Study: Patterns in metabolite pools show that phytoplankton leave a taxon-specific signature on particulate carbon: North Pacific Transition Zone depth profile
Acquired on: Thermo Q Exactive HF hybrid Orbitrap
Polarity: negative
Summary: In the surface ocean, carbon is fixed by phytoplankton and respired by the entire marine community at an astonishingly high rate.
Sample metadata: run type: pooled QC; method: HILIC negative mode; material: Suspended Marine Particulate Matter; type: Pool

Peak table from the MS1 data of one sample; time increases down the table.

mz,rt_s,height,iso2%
82.029,817,3.4e5,-
145.051,817,3.1e5,-
148.051,817,3.0e5,-
136.051,817,2.7e5,-
68.013,817,2.4e5,-
82.040,817,2.1e5,-
150.067,817,1.9e5,-
163.062,817,1.8e5,-
81.045,817,1.8e5,-
86.024,817,1.7e5,-
134.035,817,1.7e5,-
310.898,818,1.6e5,-
132.056,819,4.5e5,-
60.976,819,2.3e5,-
120.056,819,2.2e5,-
121.051,819,2.0e5,-
118.040,819,1.4e5,-
130.040,819,1.3e5,-
105.045,819,1.2e5,-
123.055,821,1.1e5,-
129.055,823,1.8e5,-
170.996,823,8.6e4,-
212.835,824,3.4e5,-
103.988,824,1.2e5,-
60.957,825,2.7e5,-
216.830,825,1.5e5,-
171.139,825,1.1e5,-
64.000,827,1.3e5,-
116.906,827,1.3e5,-
184.007,829,1.2e5,-
158.008,830,1.5e5,-
311.399,830,1.2e5,-
105.045,830,1.1e5,-
88.003,830,1.1e5,-
86.024,831,1.1e5,-
61.009,834,2.2e5,-
165.019,834,3.3e5,-
60.974,834,2.3e5,-
227.554,834,2.1e5,-
311.898,834,1.2e5,-
178.815,834,1.0e5,-
85.028,835,1.3e5,-
268.072,837,1.4e5,-
256.923,837,1.0e5,-
143.071,837,9.8e4,-
118.903,837,8.8e4,-
61.036,838,3.5e5,-
60.979,838,1.7e5,-
206.952,840,1.4e5,-
61.018,841,4.3e5,-
227.557,841,2.1e5,-
129.055,841,1.5e5,-
61.010,842,1.3e5,-
61.003,843,2.4e5,-
82.040,843,2.0e5,-
103.003,843,1.3e5,-
134.960,843,1.2e5,-
158.008,843,1.2e5,-
68.013,845,2.8e5,-
65.013,845,2.1e5,-
283.265,845,1.9e5,-
60.980,845,1.7e5,-
61.037,846,1.3e5,-
136.979,846,9.3e4,-
193.973,847,1.1e5,-
60.948,848,4.1e5,-
61.027,848,3.7e5,-
145.051,849,3.3e5,-
92.024,849,2.5e5,-
118.040,849,2.2e5,-
138.019,849,1.2e5,-
121.044,850,8.4e4,-
91.029,851,4.0e5,-
120.056,851,2.2e5,-
105.045,851,1.7e5,-
130.040,851,1.2e5,-
172.976,851,9.9e4,-
97.972,852,1.2e5,-
171.139,852,1.5e5,-
60.980,853,2.8e5,-
88.003,853,9.5e4,-
61.009,855,1.8e5,-
115.076,856,4.6e5,-
103.988,856,1.7e5,-
104.985,857,1.9e5,-
156.000,858,2.1e5,-
61.037,858,1.6e5,-
117.040,859,3.3e5,-
140.965,859,2.5e5,-
61.027,860,3.5e5,-
60.958,860,1.7e5,-
92.024,861,2.0e5,-
136.051,861,1.5e5,-
312.398,861,1.2e5,-
214.833,862,3.8e5,-
86.024,862,1.8e5,-
311.898,862,1.6e5,-
193.973,862,1.3e5,-
256.922,862,8.9e4,-
158.008,863,1.3e5,-
117.018,864,1.4e5,-
118.903,864,1.0e5,-
85.028,864,9.7e4,-
61.017,866,4.1e5,-
157.123,866,2.7e5,-
148.961,867,4.2e5,-
61.027,868,3.3e5,-
148.051,868,2.4e5,-
150.067,868,1.6e5,-
95.024,868,1.5e5,-
82.040,869,1.3e5,-
120.056,870,1.8e5,-
124.051,870,1.2e5,-
145.051,871,3.6e5,-
122.035,871,1.9e5,-
121.051,871,1.8e5,-
163.062,871,1.4e5,-
105.045,871,1.4e5,-
92.024,872,1.9e5,-
162.976,872,8.5e4,-
206.952,873,1.9e5,-
134.035,873,1.2e5,-
135.944,875,3.7e5,-
255.923,875,1.1e5,-
191.975,876,3.1e5,-
160.979,877,3.5e5,-
118.903,877,9.0e4,-
268.071,877,8.6e4,-
82.029,878,1.7e5,-
192.972,879,3.5e5,-
135.982,879,1.8e5,-
102.055,880,9.1e4,-
98.024,880,1.9e5,-
81.045,880,1.2e5,-
148.051,881,1.4e5,-
82.040,881,1.3e5,-
95.024,881,1.2e5,-
158.008,881,1.1e5,-
367.037,882,1.3e5,-
91.039,882,1.1e5,-
124.051,883,1.2e5,-
61.027,889,4.0e5,-
740.789,889,2.3e5,-
81.952,890,4.4e5,-
198.927,890,4.1e5,-
60.974,890,2.9e5,-
627.791,892,4.4e5,-
332.838,892,2.9e5,-
100.954,893,2.8e5,-
174.937,893,2.5e5,-
96.870,894,4.6e5,-
178.912,894,4.2e5,-
97.047,894,2.9e5,-
757.815,895,4.3e5,-
107.944,897,4.7e5,-
91.021,897,4.4e5,-
96.983,898,3.6e5,-
60.979,898,3.0e5,-
88.003,899,2.9e5,-
620.851,899,4.4e5,-
234.908,899,3.6e5,-
252.874,899,2.3e5,-
428.810,900,4.1e5,-
326.848,901,2.8e5,-
154.906,905,4.1e5,-
325.850,906,3.9e5,-
61.036,908,2.9e5,-
97.048,908,2.6e5,-
252.874,909,2.3e5,-
127.896,909,3.0e5,-
60.957,910,4.0e5,-
73.028,911,3.4e5,-
60.974,911,1.8e5,-
249.977,912,2.5e5,-
95.951,913,2.6e5,-
258.874,913,2.5e5,-
275.889,913,1.6e5,-
338.831,914,3.8e5,-
276.866,914,2.4e5,-
89.023,914,2.0e5,-
61.027,915,3.6e5,-
214.833,915,3.4e5,-
227.557,915,3.1e5,-
308.049,915,2.7e5,-
86.024,915,2.0e5,-
82.040,915,1.9e5,-
145.051,916,4.5e5,-
80.916,916,3.8e5,-
257.878,916,2.3e5,-
120.056,916,2.1e5,-
163.062,916,1.8e5,-
156.903,917,1.9e5,-
129.091,917,1.8e5,-
165.935,917,1.5e5,-
283.265,918,1.7e5,-
157.051,919,1.8e5,-
210.908,919,1.6e5,-
277.864,919,1.5e5,-
74.024,919,1.4e5,-
60.980,919,2.7e5,-
60.974,919,2.1e5,-
117.018,919,1.7e5,-
157.015,920,1.8e5,-
138.943,921,2.3e5,-
276.885,921,1.8e5,-
85.028,921,1.5e5,-
213.073,921,1.1e5,-
227.882,922,2.0e5,-
81.045,923,1.6e5,-
348.870,924,2.3e5,-
92.024,925,2.9e5,-
131.035,925,2.4e5,-
136.051,925,2.4e5,-
148.051,925,2.4e5,-
174.937,925,2.2e5,-
133.051,925,1.8e5,-
122.035,925,1.7e5,-
159.067,925,1.7e5,-
130.040,925,1.6e5,-
61.037,925,1.6e5,-
96.888,925,1.1e5,-
110.035,926,1.1e5,-
150.067,926,1.0e5,-
108.019,926,1.0e5,-
60.948,927,3.8e5,-
68.013,927,2.5e5,-
171.139,927,1.2e5,-
61.027,928,3.1e5,-
252.922,929,2.4e5,-
176.932,929,1.9e5,-
112.998,929,1.5e5,-
254.919,929,1.3e5,-
277.865,929,1.0e5,-
92.959,929,2.2e5,-
60.975,929,1.9e5,-
72.992,929,1.2e5,-
346.873,930,3.4e5,-
135.982,930,1.1e5,-
61.009,931,1.9e5,-
223.798,931,8.4e4,-
196.928,932,2.7e5,-
88.003,933,1.8e5,-
81.045,936,1.2e5,-
136.051,937,1.8e5,-
171.067,938,1.4e5,-
212.835,938,2.8e5,-
74.024,939,9.7e4,-
61.027,940,4.0e5,-
227.553,940,2.1e5,-
61.010,940,1.4e5,-
116.906,940,1.1e5,-
60.974,941,1.7e5,-
148.961,943,3.5e5,-
121.051,945,9.5e4,-
302.035,945,9.3e4,-
216.830,947,1.4e5,-
130.983,948,1.3e5,-
60.957,948,3.6e5,-
227.555,950,2.0e5,-
85.028,950,9.9e4,-
145.051,951,3.1e5,-
158.008,951,1.5e5,-
81.045,951,1.4e5,-
60.974,952,1.6e5,-
123.055,952,1.3e5,-
124.051,953,9.7e4,-
61.004,954,1.9e5,-
213.073,954,1.1e5,-
138.019,954,8.0e4,-
60.974,955,1.5e5,-
82.040,955,1.3e5,-
184.007,955,1.2e5,-
114.019,955,9.9e4,-
171.139,956,1.3e5,-
105.935,958,4.5e5,-
61.027,958,3.7e5,-
112.998,958,1.2e5,-
88.987,958,1.9e5,-
118.903,959,9.9e4,-
237.871,960,9.3e4,-
128.967,961,1.7e5,-
61.017,962,4.2e5,-
60.957,964,3.1e5,-
103.998,965,1.0e5,-
227.551,966,1.7e5,-
82.040,966,1.6e5,-
203.834,966,8.8e4,-
205.832,966,8.1e4,-
216.830,967,1.2e5,-
160.892,968,2.2e5,-
117.018,968,1.4e5,-
143.071,969,1.3e5,-
283.265,970,1.8e5,-
234.872,971,1.7e5,-
87.019,971,1.1e5,-
162.893,972,3.3e5,-
136.979,972,1.1e5,-
240.871,973,2.9e5,-
134.035,973,2.1e5,-
237.871,973,1.7e5,-
121.051,973,1.6e5,-
116.906,973,1.2e5,-
100.039,973,1.1e5,-
159.893,974,1.8e5,-
164.895,974,1.6e5,-
150.067,974,1.4e5,-
159.067,974,1.3e5,-
85.028,974,1.1e5,-
61.008,975,1.7e5,-
238.870,975,1.4e5,-
156.894,975,1.4e5,-
242.873,975,9.4e4,-
138.937,976,2.5e5,-
171.139,977,1.3e5,-
239.872,977,7.5e4,-
82.040,977,1.7e5,-
61.027,979,3.0e5,-
249.977,979,1.9e5,-
61.005,979,1.5e5,-
101.035,980,1.8e5,-
172.976,980,1.1e5,-
66.009,983,1.3e5,-
143.915,983,1.0e5,-
61.017,984,3.3e5,-
131.036,984,3.1e5,-
148.051,984,3.0e5,-
123.055,984,2.9e5,-
134.035,984,2.8e5,-
105.045,984,2.5e5,-
118.040,984,2.4e5,-
150.067,984,2.3e5,-
107.024,984,2.2e5,-
133.051,984,2.2e5,-
130.040,984,1.8e5,-
157.051,984,1.8e5,-
171.067,984,1.7e5,-
136.051,985,4.1e5,-
163.062,985,2.7e5,-
120.056,985,2.4e5,-
60.957,986,3.3e5,-
227.550,986,1.9e5,-
82.029,989,4.2e5,-
65.013,989,3.4e5,-
92.024,989,3.2e5,-
122.035,989,2.8e5,-
121.051,989,2.5e5,-
124.051,989,2.4e5,-
138.066,989,1.9e5,-
95.024,989,1.8e5,-
110.035,989,1.8e5,-
189.078,989,1.1e5,-
99.019,990,1.8e5,-
60.975,991,1.8e5,-
196.867,991,7.1e4,-
227.554,992,2.2e5,-
161.979,992,1.2e5,-
117.928,993,1.9e5,-
129.091,993,1.8e5,-
171.139,994,1.2e5,-
138.019,994,1.1e5,-
98.963,994,8.2e4,-
156.000,995,2.0e5,-
193.973,995,9.8e4,-
81.045,996,1.8e5,-
184.007,997,1.1e5,-
213.073,997,8.9e4,-
346.873,998,1.1e5,-
159.067,999,1.7e5,-
61.027,1000,3.8e5,-
157.051,1000,1.6e5,-
60.974,1001,2.3e5,-
105.045,1001,1.9e5,-
133.051,1001,1.8e5,-
61.009,1001,1.5e5,-
110.035,1001,1.3e5,-
93.008,1001,9.8e4,-
107.043,1002,2.0e5,-
311.898,1002,1.5e5,-
177.078,1002,8.8e4,-
60.957,1003,3.6e5,-
117.040,1005,2.8e5,-
172.976,1005,7.4e4,-
196.867,1006,1.1e5,-
100.039,1007,9.9e4,-
116.906,1007,8.8e4,-
118.903,1009,9.7e4,-
171.139,1010,9.6e4,-
61.004,1011,2.5e5,-
143.915,1011,1.1e5,-
162.976,1011,1.1e5,-
158.008,1012,1.5e5,-
252.921,1012,1.2e5,-
65.013,1013,2.0e5,-
99.925,1013,1.7e5,-
107.043,1013,1.6e5,-
171.067,1013,1.4e5,-
157.051,1013,1.2e5,-
97.040,1014,2.0e5,-
159.067,1014,1.5e5,-
92.959,1014,1.4e5,-
